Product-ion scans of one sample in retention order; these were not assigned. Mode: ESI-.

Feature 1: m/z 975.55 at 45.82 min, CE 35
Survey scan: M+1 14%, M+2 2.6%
mz	norm. int.
843.501	1.000
842.362	0.318
799.580	0.219
438.299	0.181
844.537	0.173
437.275	0.157
956.524	0.142
439.356	0.103
748.441	0.097
798.742	0.075
912.589	0.059
957.584	0.059
567.360	0.050
800.695	0.048
456.355	0.038
584.472	0.034
747.638	0.034
797.866	0.032

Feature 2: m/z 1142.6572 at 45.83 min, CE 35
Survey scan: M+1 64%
mz	norm. int.
1124.606	1.000
1106.598	0.859
897.717	0.527
880.547	0.325
800.658	0.221
914.644	0.111
1125.625	0.078
897.100	0.057
911.595	0.044
1025.619	0.043
1080.722	0.038
687.609	0.033
1107.583	0.023

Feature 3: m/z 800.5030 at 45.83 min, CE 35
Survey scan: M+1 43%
mz	norm. int.
437.341	1.000
572.466	0.171
550.448	0.156
528.428	0.151
687.475	0.072
227.125	0.052
782.614	0.047
476.461	0.042
738.614	0.031
232.195	0.025
590.530	0.024
458.453	0.023

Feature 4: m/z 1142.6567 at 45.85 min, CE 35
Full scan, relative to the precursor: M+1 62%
mz	norm. int.
1124.653	1.000
1106.642	0.899
897.579	0.670
880.699	0.329
800.679	0.181
914.644	0.134
1125.684	0.091
879.956	0.048
1080.693	0.044
911.561	0.044
1025.567	0.041
687.496	0.030
1107.733	0.028

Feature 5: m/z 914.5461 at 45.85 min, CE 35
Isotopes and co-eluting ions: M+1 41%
mz	norm. int.
897.591	1.000
880.553	0.589
800.574	0.147
896.797	0.139
687.547	0.111
437.345	0.073
550.552	0.037
686.514	0.023

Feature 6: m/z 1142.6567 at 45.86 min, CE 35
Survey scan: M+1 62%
mz	norm. int.
1124.666	1.000
1106.637	0.835
1125.621	0.646
897.570	0.555
1107.636	0.533
880.564	0.301
898.600	0.287
800.578	0.194
881.647	0.187
914.635	0.132
801.575	0.069
915.747	0.068
1126.605	0.044
1025.484	0.043
911.601	0.039
687.601	0.034
1080.671	0.033
1089.033	0.030

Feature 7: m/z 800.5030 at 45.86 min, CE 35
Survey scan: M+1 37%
mz	norm. int.
437.346	1.000
550.536	0.184
572.422	0.150
528.441	0.141
687.542	0.100
227.213	0.069
379.296	0.036
590.488	0.035
476.336	0.031
782.667	0.027
438.511	0.023
756.514	0.022
232.137	0.020

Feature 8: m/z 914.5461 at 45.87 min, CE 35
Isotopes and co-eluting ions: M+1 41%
mz	norm. int.
897.514	1.000
898.578	0.513
880.564	0.444
881.589	0.253
800.622	0.110
687.551	0.087
437.411	0.078
801.583	0.057
688.635	0.032
550.474	0.029
438.455	0.026

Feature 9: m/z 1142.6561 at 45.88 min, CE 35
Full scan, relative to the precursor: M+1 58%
mz	norm. int.
1124.636	1.000
1106.579	0.851
897.630	0.602
880.511	0.322
800.663	0.158
914.599	0.129
1125.522	0.074
1080.636	0.051
911.722	0.048
1025.612	0.041
1107.628	0.035
687.470	0.024
1089.472	0.022

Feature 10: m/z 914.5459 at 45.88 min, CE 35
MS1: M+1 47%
mz	norm. int.
897.493	1.000
880.542	0.500
800.568	0.114
687.585	0.092
437.429	0.069
550.533	0.035

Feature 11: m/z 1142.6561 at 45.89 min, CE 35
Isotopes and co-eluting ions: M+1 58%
mz	norm. int.
1124.648	1.000
1106.637	0.759
1125.648	0.612
1107.635	0.527
897.584	0.502
898.608	0.247
880.599	0.245
800.558	0.173
881.580	0.139
914.657	0.120
801.690	0.070
915.651	0.061
1025.754	0.036
687.565	0.032
1080.811	0.032
1126.735	0.029
911.503	0.028
879.812	0.024

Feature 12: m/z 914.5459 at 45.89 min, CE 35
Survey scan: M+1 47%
mz	norm. int.
897.525	1.000
880.540	0.436
898.608	0.424
881.639	0.210
800.576	0.116
687.550	0.099
437.360	0.075
801.625	0.054
688.578	0.037
550.469	0.028
686.514	0.024

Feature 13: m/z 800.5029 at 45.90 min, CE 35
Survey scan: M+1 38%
mz	norm. int.
437.434	1.000
528.425	0.178
550.515	0.175
572.419	0.138
687.510	0.089
227.145	0.088
782.576	0.046
476.341	0.045
738.532	0.031
379.287	0.022
590.464	0.021
458.445	0.021

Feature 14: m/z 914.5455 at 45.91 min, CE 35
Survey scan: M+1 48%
mz	norm. int.
897.591	1.000
880.699	0.498
800.591	0.145
896.797	0.110
687.546	0.109
437.371	0.090
880.049	0.072
550.516	0.029
686.414	0.027

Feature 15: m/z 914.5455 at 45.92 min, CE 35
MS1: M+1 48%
mz	norm. int.
897.542	1.000
880.562	0.477
898.571	0.420
881.645	0.243
800.650	0.136
687.577	0.094
437.374	0.083
801.719	0.048
688.615	0.043
550.482	0.030
438.441	0.020

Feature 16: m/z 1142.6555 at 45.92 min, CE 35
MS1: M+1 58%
mz	norm. int.
1124.643	1.000
1106.632	0.799
1125.656	0.577
897.620	0.523
1107.652	0.517
880.519	0.298
898.683	0.239
800.580	0.195
914.647	0.127
881.590	0.108
801.644	0.076
915.662	0.056
1126.594	0.051
911.651	0.042
1080.695	0.038
1081.753	0.035
1025.578	0.034
912.560	0.027

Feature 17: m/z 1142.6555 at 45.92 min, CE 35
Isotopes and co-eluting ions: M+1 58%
mz	norm. int.
1125.611	1.000
1107.640	0.831
898.642	0.447
1126.622	0.347
1108.633	0.307
881.600	0.247
897.772	0.147
801.588	0.146
899.602	0.126
915.657	0.094
880.630	0.069
800.518	0.065
882.629	0.063
1081.749	0.040
1026.654	0.037
912.588	0.034
914.779	0.034
802.620	0.034

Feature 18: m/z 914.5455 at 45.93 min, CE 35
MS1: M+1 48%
mz	norm. int.
898.597	1.000
899.594	0.601
881.540	0.541
882.559	0.301
897.835	0.133
801.621	0.118
688.530	0.100
437.376	0.062
802.572	0.060
438.341	0.048
687.488	0.047
689.567	0.043
800.665	0.031
551.598	0.028

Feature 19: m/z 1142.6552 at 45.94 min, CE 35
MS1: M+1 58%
mz	norm. int.
1125.604	1.000
1107.646	0.762
898.613	0.466
1126.682	0.358
1108.630	0.298
881.594	0.226
801.573	0.145
897.596	0.132
899.728	0.107
915.604	0.090
880.587	0.065
882.542	0.062
800.534	0.059
1081.643	0.044
802.579	0.036
912.655	0.034
688.652	0.027
916.600	0.025

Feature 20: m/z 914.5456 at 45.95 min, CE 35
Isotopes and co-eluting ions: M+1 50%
mz	norm. int.
898.542	1.000
881.513	0.444
899.679	0.426
882.552	0.227
801.470	0.115
688.522	0.072
802.650	0.050
437.421	0.046
687.556	0.043
438.347	0.041
689.576	0.027

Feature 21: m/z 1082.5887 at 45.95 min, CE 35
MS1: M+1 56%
mz	norm. int.
1038.675	1.000

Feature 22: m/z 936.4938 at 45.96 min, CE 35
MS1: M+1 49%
mz	norm. int.
918.508	1.000
790.481	0.282
773.590	0.123
693.549	0.103
919.534	0.102
894.618	0.086
807.593	0.060
901.478	0.036
900.463	0.028
876.518	0.028
771.568	0.021

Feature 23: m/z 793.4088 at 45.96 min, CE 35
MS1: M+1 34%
mz	norm. int.
775.443	1.000
436.344	0.679
678.504	0.530
551.372	0.459
533.273	0.270
776.513	0.177
418.382	0.061
508.437	0.022
446.312	0.022
569.387	0.021
732.475	0.020
564.375	0.020

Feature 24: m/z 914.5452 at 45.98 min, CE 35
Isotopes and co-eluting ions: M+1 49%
mz	norm. int.
898.603	1.000
881.548	0.510
899.611	0.370
882.631	0.204
801.613	0.126
897.668	0.107
688.540	0.099
687.465	0.049
802.643	0.045
437.420	0.044
438.395	0.042
689.637	0.024
551.518	0.022

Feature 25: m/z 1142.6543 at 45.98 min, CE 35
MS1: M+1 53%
mz	norm. int.
1125.598	1.000
1107.719	0.799
898.597	0.418
1126.639	0.396
1108.645	0.317
881.641	0.237
801.561	0.125
897.632	0.125
899.609	0.125
915.658	0.093
880.772	0.084
800.746	0.066
882.653	0.061
802.521	0.043
1081.733	0.036
914.751	0.030
912.542	0.025
916.616	0.024

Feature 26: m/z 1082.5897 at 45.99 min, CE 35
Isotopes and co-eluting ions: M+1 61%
mz	norm. int.
1038.571	1.000

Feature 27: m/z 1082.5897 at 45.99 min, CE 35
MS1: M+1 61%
mz	norm. int.
1039.617	1.000
1038.603	0.718

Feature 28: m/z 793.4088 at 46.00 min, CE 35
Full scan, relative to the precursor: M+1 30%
mz	norm. int.
775.451	1.000
436.345	0.682
678.527	0.584
551.344	0.461
533.415	0.251
776.431	0.218
418.401	0.052

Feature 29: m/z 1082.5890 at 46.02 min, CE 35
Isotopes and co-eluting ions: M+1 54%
mz	norm. int.
1038.583	1.000

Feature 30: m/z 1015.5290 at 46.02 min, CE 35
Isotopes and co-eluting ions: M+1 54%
mz	norm. int.
985.503	1.000
715.416	0.202
997.507	0.185
638.368	0.064
698.528	0.047
608.456	0.047
716.511	0.031
998.580	0.028

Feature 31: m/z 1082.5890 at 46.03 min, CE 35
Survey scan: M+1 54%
mz	norm. int.
1038.634	1.000
1039.594	0.578

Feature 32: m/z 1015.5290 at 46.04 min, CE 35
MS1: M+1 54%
mz	norm. int.
985.557	1.000
986.553	0.614
715.463	0.238
997.557	0.186
998.550	0.134
716.439	0.117
638.466	0.090
698.485	0.059
608.456	0.057
639.586	0.032
609.553	0.022
699.445	0.021

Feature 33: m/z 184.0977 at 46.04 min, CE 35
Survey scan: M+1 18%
mz	norm. int.
140.112	1.000
138.073	0.099
166.044	0.080

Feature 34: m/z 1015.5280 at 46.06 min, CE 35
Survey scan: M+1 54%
mz	norm. int.
985.551	1.000
715.440	0.169
997.540	0.149
638.496	0.069
608.561	0.056
698.541	0.040
716.432	0.028
998.520	0.021

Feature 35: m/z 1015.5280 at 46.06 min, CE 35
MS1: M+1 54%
mz	norm. int.
985.597	1.000
986.570	0.734
715.465	0.221
997.558	0.187
998.495	0.168
716.471	0.142
638.459	0.100
608.483	0.062
698.516	0.055
639.429	0.039
699.406	0.023
609.537	0.021

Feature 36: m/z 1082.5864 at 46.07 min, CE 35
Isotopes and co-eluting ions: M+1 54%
mz	norm. int.
1038.577	1.000
1039.587	0.567

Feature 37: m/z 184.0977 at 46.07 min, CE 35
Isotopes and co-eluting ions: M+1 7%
mz	norm. int.
140.128	1.000
138.089	0.118
166.041	0.065

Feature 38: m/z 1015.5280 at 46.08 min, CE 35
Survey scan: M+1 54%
mz	norm. int.
987.555	1.000
986.521	0.659
999.520	0.186
716.427	0.133
717.481	0.119
998.572	0.096
715.487	0.072
639.581	0.054
638.473	0.046
699.444	0.038
608.367	0.037
609.448	0.035
698.422	0.032
640.541	0.032
700.555	0.024

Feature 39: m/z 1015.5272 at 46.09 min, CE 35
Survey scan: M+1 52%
mz	norm. int.
985.550	1.000
715.443	0.186
997.518	0.162
638.489	0.076
608.458	0.055
698.503	0.035
716.487	0.026
998.563	0.023

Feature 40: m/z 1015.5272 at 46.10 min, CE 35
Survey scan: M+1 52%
mz	norm. int.
985.558	1.000
986.569	0.644
715.474	0.220
997.554	0.184
716.461	0.138
998.528	0.135
638.464	0.104
608.456	0.064
698.468	0.057
639.583	0.028
609.554	0.027
717.471	0.021

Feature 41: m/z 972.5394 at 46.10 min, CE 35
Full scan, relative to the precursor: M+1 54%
mz	norm. int.
841.486	1.000
797.476	0.353
437.278	0.298
954.546	0.117
746.576	0.110
455.429	0.090
566.426	0.076
910.497	0.059
583.400	0.054
326.231	0.050
859.659	0.046
324.254	0.033
388.081	0.030
306.317	0.030
955.585	0.029
516.306	0.029
928.468	0.021
406.357	0.021

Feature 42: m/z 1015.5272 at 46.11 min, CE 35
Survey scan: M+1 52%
mz	norm. int.
986.574	1.000
987.548	0.854
716.474	0.212
998.546	0.185
999.601	0.169
717.535	0.133
715.572	0.092
639.461	0.065
638.485	0.051
609.564	0.045
699.415	0.044
608.407	0.032
640.639	0.026
698.499	0.025
700.414	0.023

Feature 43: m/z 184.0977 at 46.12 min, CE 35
mz	norm. int.
140.091	1.000
138.036	0.112
166.003	0.067

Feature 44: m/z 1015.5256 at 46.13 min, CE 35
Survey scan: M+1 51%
mz	norm. int.
986.554	1.000
987.576	0.921
716.456	0.185
999.518	0.176
998.554	0.164
717.460	0.136
715.565	0.088
638.513	0.081
639.453	0.072
609.439	0.054
699.479	0.052
608.510	0.042
698.398	0.036
700.395	0.022
969.551	0.021

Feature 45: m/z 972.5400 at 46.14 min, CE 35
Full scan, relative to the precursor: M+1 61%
mz	norm. int.
841.512	1.000
437.303	0.330
797.632	0.207
746.478	0.143
954.574	0.128
455.373	0.086
566.461	0.070
910.514	0.055
406.317	0.053
583.511	0.042
955.508	0.034
306.383	0.031
516.306	0.030
388.038	0.030
326.310	0.029
859.684	0.022

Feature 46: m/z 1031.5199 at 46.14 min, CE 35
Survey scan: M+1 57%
mz	norm. int.
967.636	1.000
1001.455	0.234
937.595	0.177
731.345	0.088
1013.595	0.057
638.507	0.049
949.580	0.048
1016.402	0.035
667.554	0.024

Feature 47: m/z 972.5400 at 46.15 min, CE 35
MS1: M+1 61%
mz	norm. int.
841.494	1.000
842.553	0.663
437.389	0.333
797.560	0.254
798.517	0.232
955.589	0.123
954.504	0.113
438.339	0.093
746.486	0.093
455.380	0.084
566.253	0.063
662.570	0.060
583.420	0.054
406.365	0.053
747.569	0.045
516.245	0.044
456.392	0.044
911.488	0.041

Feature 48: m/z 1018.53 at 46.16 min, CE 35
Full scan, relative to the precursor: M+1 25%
mz	norm. int.
988.568	1.000
987.577	0.939
717.463	0.210
1000.559	0.195
999.576	0.192
986.911	0.139
718.443	0.119
716.466	0.089
638.534	0.056
639.455	0.056
640.444	0.051
700.358	0.050
609.656	0.038
699.459	0.038
608.597	0.034
715.485	0.031
610.503	0.022
701.515	0.021

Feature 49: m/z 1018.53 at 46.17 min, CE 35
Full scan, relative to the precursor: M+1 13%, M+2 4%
mz	norm. int.
987.573	1.000
988.541	0.439
999.530	0.183
717.485	0.138
1000.577	0.088
716.482	0.071
718.450	0.070
638.526	0.043
639.510	0.042
640.491	0.039
700.422	0.033
699.396	0.025
608.464	0.022
609.536	0.022

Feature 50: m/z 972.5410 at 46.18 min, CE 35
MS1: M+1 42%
mz	norm. int.
841.519	1.000
437.288	0.318
797.482	0.275
954.604	0.119
455.303	0.073
583.458	0.057
746.529	0.049
566.466	0.047
406.338	0.035
516.346	0.033
859.537	0.032
326.237	0.032
452.261	0.030
910.804	0.024
306.176	0.022
282.098	0.020

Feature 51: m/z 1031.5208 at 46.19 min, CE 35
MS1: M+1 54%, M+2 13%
mz	norm. int.
967.562	1.000
1001.561	0.226
937.600	0.186
1000.843	0.097
731.391	0.055
1013.448	0.053
638.517	0.033
608.592	0.029
667.520	0.025

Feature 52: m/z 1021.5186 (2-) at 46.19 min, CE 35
mz	norm. int.
1006.458	1.000
1007.073	0.441
997.784	0.393
991.712	0.320
1003.855	0.134
868.841	0.123
874.530	0.079
940.116	0.059
883.727	0.055
988.644	0.046
1000.953	0.041
982.995	0.038
934.069	0.035
1007.766	0.031
960.371	0.030
989.631	0.026
949.676	0.025
994.439	0.024

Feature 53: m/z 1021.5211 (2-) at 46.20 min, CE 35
mz	norm. int.
1986.509	1.000
1006.620	0.537
997.501	0.195
991.579	0.190
990.506	0.106
1003.710	0.095
1005.835	0.058
988.599	0.052
868.434	0.051
883.583	0.048
934.132	0.037
1003.034	0.034
949.078	0.032

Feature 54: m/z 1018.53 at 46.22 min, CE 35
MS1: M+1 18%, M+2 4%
mz	norm. int.
987.532	1.000
988.571	0.796
717.512	0.186
999.560	0.156
1000.568	0.147
718.475	0.101
716.533	0.084
639.411	0.049
700.447	0.038
640.491	0.036
699.485	0.030
609.495	0.029
638.428	0.029
610.423	0.022
1001.557	0.021

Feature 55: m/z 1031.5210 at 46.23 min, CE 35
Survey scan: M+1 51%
mz	norm. int.
967.529	1.000
1001.617	0.285
937.644	0.144
1000.781	0.088
731.340	0.065
1013.138	0.058
949.590	0.045
1016.591	0.038
638.455	0.035
1013.874	0.030

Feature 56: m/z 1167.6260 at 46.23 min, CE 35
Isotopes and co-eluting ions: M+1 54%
mz	norm. int.
1149.468	1.000
669.495	0.594
841.607	0.128
1137.692	0.118
1150.629	0.118
820.505	0.115
940.545	0.114
651.352	0.092
1119.652	0.088
1018.644	0.078
1006.983	0.068
1020.355	0.060
922.685	0.055
744.367	0.047
823.382	0.043
639.524	0.035
974.538	0.034
967.401	0.030

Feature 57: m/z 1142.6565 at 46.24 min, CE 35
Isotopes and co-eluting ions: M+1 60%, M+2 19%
mz	norm. int.
1124.603	1.000
1106.579	0.998
897.648	0.665
880.488	0.367
800.546	0.203
914.545	0.142
1125.611	0.090
1107.643	0.076
911.673	0.063
1080.733	0.034
924.580	0.028
1025.628	0.027

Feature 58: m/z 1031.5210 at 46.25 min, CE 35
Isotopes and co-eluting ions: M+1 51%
mz	norm. int.
968.637	1.000
1002.609	0.229
938.576	0.226
967.479	0.194
1001.486	0.115
1014.354	0.111
732.498	0.071
950.529	0.054
638.327	0.044
937.512	0.040
731.300	0.029
639.530	0.023
1017.545	0.021

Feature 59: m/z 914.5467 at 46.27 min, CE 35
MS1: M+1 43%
mz	norm. int.
897.502	1.000
880.510	0.509
800.533	0.125
687.566	0.083
437.454	0.053
550.496	0.038
686.915	0.028
898.527	0.021

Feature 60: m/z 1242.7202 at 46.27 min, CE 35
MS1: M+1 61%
mz	norm. int.
1212.756	1.000
1225.669	0.466
1155.773	0.414
1224.619	0.246
800.616	0.237
1195.724	0.211
1137.626	0.211
686.488	0.077
1208.398	0.070
782.599	0.064
783.572	0.058
1009.580	0.050
1128.709	0.050
913.677	0.048
1178.746	0.046
765.537	0.045
1120.700	0.036
878.678	0.032

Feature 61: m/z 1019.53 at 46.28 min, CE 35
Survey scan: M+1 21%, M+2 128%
mz	norm. int.
989.576	1.000
988.582	0.500
1001.575	0.162
1000.486	0.129
718.448	0.121
717.522	0.100
719.422	0.098
987.566	0.063
640.635	0.052
639.519	0.039
700.368	0.030
701.523	0.029
638.400	0.028
641.606	0.027
610.514	0.022
609.514	0.021
1002.613	0.020

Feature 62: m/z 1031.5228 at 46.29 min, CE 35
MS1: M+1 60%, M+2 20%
mz	norm. int.
967.591	1.000
968.617	0.971
1001.480	0.300
1002.590	0.300
938.704	0.115
1013.522	0.095
937.724	0.086
732.471	0.072
1017.542	0.069
731.370	0.066
638.444	0.056
1014.442	0.049
949.556	0.043
950.713	0.041
639.604	0.039
1016.546	0.032
926.604	0.029
608.521	0.022

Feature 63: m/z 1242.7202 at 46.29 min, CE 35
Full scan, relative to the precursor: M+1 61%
mz	norm. int.
1212.699	1.000
1225.694	0.716
1213.732	0.708
1155.701	0.401
1226.718	0.356
1156.715	0.285
1224.702	0.284
800.552	0.231
1137.595	0.227
1138.683	0.218
1195.683	0.123
1196.665	0.118
1208.800	0.104
801.585	0.097
783.540	0.086
1009.639	0.078
913.652	0.077
765.505	0.074

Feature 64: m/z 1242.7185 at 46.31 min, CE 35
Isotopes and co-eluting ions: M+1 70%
mz	norm. int.
1212.788	1.000
1225.629	0.545
1155.675	0.432
1224.632	0.261
1137.613	0.223
1195.787	0.168
800.528	0.153
1208.731	0.115
1009.678	0.093
783.446	0.082
1120.646	0.078
686.462	0.060
913.665	0.060
1138.758	0.049
782.530	0.045
896.573	0.040
1207.371	0.039
1128.585	0.037

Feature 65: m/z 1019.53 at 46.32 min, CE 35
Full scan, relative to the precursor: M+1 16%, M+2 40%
mz	norm. int.
989.702	1.000
988.738	0.612
1001.625	0.203
1000.727	0.152
718.414	0.122
987.942	0.110
719.371	0.093
717.339	0.083
716.388	0.045
639.557	0.038
640.473	0.033
701.503	0.028
641.364	0.027
609.442	0.026
610.443	0.024
700.445	0.024
972.094	0.023
702.455	0.022

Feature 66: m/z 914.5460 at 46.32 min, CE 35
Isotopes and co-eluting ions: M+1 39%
mz	norm. int.
897.609	1.000
880.470	0.728
896.865	0.317
800.681	0.175
687.571	0.161
437.304	0.151
550.477	0.034
898.705	0.032
572.245	0.030
784.355	0.025
686.521	0.021

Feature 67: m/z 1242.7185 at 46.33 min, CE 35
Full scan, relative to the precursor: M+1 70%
mz	norm. int.
1212.659	1.000
1213.722	0.884
1225.659	0.819
1226.756	0.518
1155.693	0.499
800.422	0.362
1224.607	0.349
1137.822	0.310
1156.735	0.295
1195.660	0.178
1138.748	0.160
1196.639	0.150
1009.520	0.142
1208.713	0.106
801.640	0.102
783.540	0.094
765.449	0.077
1120.708	0.077

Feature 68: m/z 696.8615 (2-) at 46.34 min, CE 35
mz	norm. int.
688.107	1.000
679.666	0.271
482.373	0.225
667.145	0.203
893.488	0.129
676.165	0.109
875.463	0.061
519.584	0.055
510.344	0.047
483.408	0.046
631.522	0.041
616.443	0.040
894.432	0.036
876.497	0.034

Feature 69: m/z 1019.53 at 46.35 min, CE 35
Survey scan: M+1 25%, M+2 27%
mz	norm. int.
988.556	1.000
989.577	0.837
1000.504	0.198
718.452	0.192
1001.566	0.155
987.753	0.103
717.438	0.095
719.413	0.093
640.449	0.077
716.517	0.056
639.505	0.053
700.476	0.038
701.485	0.037
609.518	0.033
610.485	0.028
986.504	0.024
638.500	0.023
611.519	0.023

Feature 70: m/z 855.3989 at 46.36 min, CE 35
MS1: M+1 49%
mz	norm. int.
710.526	1.000
825.453	0.535
837.501	0.493
740.470	0.350
807.396	0.161
654.435	0.087
704.496	0.078
441.216	0.065
722.403	0.065
540.345	0.056
819.359	0.042
581.357	0.041
498.278	0.039
692.852	0.034
693.479	0.032
711.512	0.032
313.222	0.026
558.301	0.025

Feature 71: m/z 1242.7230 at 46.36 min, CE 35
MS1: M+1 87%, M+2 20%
mz	norm. int.
1212.709	1.000
1225.788	0.520
1155.741	0.518
1224.848	0.324
1195.662	0.252
800.400	0.244
1137.666	0.240
686.483	0.084
1138.753	0.080
1009.678	0.078
1208.707	0.077
783.514	0.076
1178.663	0.075
782.362	0.065
1128.986	0.058
765.559	0.057
913.795	0.042
896.617	0.038

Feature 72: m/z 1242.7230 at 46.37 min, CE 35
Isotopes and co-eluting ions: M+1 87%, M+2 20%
mz	norm. int.
1212.720	1.000
1225.608	0.882
1213.860	0.844
1226.731	0.442
800.617	0.387
1155.756	0.347
1156.675	0.321
1224.791	0.281
1137.680	0.251
1196.845	0.203
1138.669	0.200
1195.652	0.198
1208.698	0.127
783.662	0.116
1120.846	0.097
686.658	0.090
765.547	0.086
1209.518	0.083

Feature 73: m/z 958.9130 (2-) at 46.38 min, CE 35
mz	norm. int.
936.888	1.000
894.349	0.767
927.833	0.635
894.964	0.478
940.816	0.467
714.039	0.417
943.964	0.409
937.667	0.256
885.471	0.250
928.478	0.244
828.951	0.243
754.004	0.236
762.787	0.234
872.454	0.203
870.566	0.187
934.945	0.186
824.792	0.185
850.968	0.160

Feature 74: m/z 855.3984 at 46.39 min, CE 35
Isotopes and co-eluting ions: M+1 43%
mz	norm. int.
710.415	1.000
825.437	0.581
837.389	0.521
740.518	0.503
807.446	0.188
540.306	0.081
581.480	0.081
441.361	0.080
722.408	0.067
654.557	0.066
704.322	0.062
498.361	0.046
396.237	0.031
693.382	0.030
692.448	0.030
313.200	0.028
819.449	0.026
413.322	0.025

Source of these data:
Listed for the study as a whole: food metagenome, blank sample
MS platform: LTQ-FT (Thermo Fisher Scientific)
Sample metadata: organism: food metagenome; food: Yogurt
Title: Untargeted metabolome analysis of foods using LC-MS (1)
